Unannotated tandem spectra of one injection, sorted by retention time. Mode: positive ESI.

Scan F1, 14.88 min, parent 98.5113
| mass/charge | Rel. Int. (%) |
| ----- | ----- |
| 87.004 | 100.00 |
| 96.009 | 72.02 |
| 77.999 | 8.14 |
| 97.007 | 5.64 |
| 90.947 | 5.27 |
| 95.012 | 2.46 |
| 88.008 | 1.41 |
| 80.088 | 1.09 |
| 82.996 | 1.05 |

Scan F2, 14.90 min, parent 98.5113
| mass/charge | Rel. Int. (%) |
| ----- | ----- |
| 87.004 | 100.00 |
| 96.009 | 86.28 |
| 77.999 | 6.38 |
| 90.947 | 4.94 |
| 86.005 | 4.41 |
| 88.023 | 2.72 |
| 97.010 | 2.35 |
| 95.011 | 1.81 |
| 87.114 | 1.57 |
| 88.950 | 1.24 |

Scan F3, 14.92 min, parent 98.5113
| mass/charge | Rel. Int. (%) |
| ----- | ----- |
| 87.003 | 100.00 |
| 96.009 | 74.46 |
| 86.006 | 6.03 |
| 77.998 | 5.43 |
| 90.947 | 4.98 |
| 78.998 | 1.66 |
| 78.097 | 1.61 |
| 87.034 | 1.51 |
| 97.008 | 1.36 |
| 95.010 | 1.21 |

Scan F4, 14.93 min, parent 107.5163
| mass/charge | Rel. Int. (%) |
| ----- | ----- |
| 86.005 | 100.00 |
| 93.019 | 41.67 |
| 98.017 | 17.98 |
| 95.010 | 17.54 |
| 84.026 | 15.78 |
| 89.938 | 10.96 |
| 96.009 | 10.53 |
| 103.954 | 10.53 |
| 90.944 | 9.21 |
| 106.014 | 7.89 |

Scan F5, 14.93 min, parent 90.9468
| mass/charge | Rel. Int. (%) |
| ----- | ----- |
| 87.003 | 100.00 |
| 88.002 | 46.41 |
| 88.024 | 42.41 |
| 85.022 | 29.59 |
| 90.947 | 26.39 |
| 86.982 | 25.61 |
| 87.032 | 10.40 |

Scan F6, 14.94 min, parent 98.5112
| mass/charge | Rel. Int. (%) |
| ----- | ----- |
| 87.004 | 100.00 |
| 96.008 | 87.94 |
| 97.009 | 7.79 |
| 77.997 | 3.18 |
| 90.945 | 1.57 |
| 86.006 | 1.34 |
| 82.995 | 1.12 |

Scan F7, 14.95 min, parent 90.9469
| mass/charge | Rel. Int. (%) |
| ----- | ----- |
| 87.005 | 100.00 |
| 88.005 | 54.93 |
| 88.021 | 22.52 |
| 78.001 | 10.36 |

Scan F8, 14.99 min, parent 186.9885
| mass/charge | Rel. Int. (%) |
| ----- | ----- |
| 181.949 | 100.00 |
| 163.940 | 78.96 |
| 128.951 | 55.18 |
| 135.945 | 37.30 |
| 153.954 | 36.11 |
| 136.952 | 21.83 |
| 143.958 | 18.25 |
| 146.954 | 16.66 |
| 107.948 | 16.27 |
| 90.949 | 15.87 |

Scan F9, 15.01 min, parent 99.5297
| mass/charge | Rel. Int. (%) |
| ----- | ----- |
| 87.005 | 100.00 |
| 96.009 | 33.28 |
| 86.007 | 11.98 |
| 90.951 | 9.92 |
| 89.003 | 6.61 |
| 94.014 | 6.40 |

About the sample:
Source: Citrus sinensis
Acquired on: maXis 4G
Extract: ethanol (100%)
Material: leaf
Title: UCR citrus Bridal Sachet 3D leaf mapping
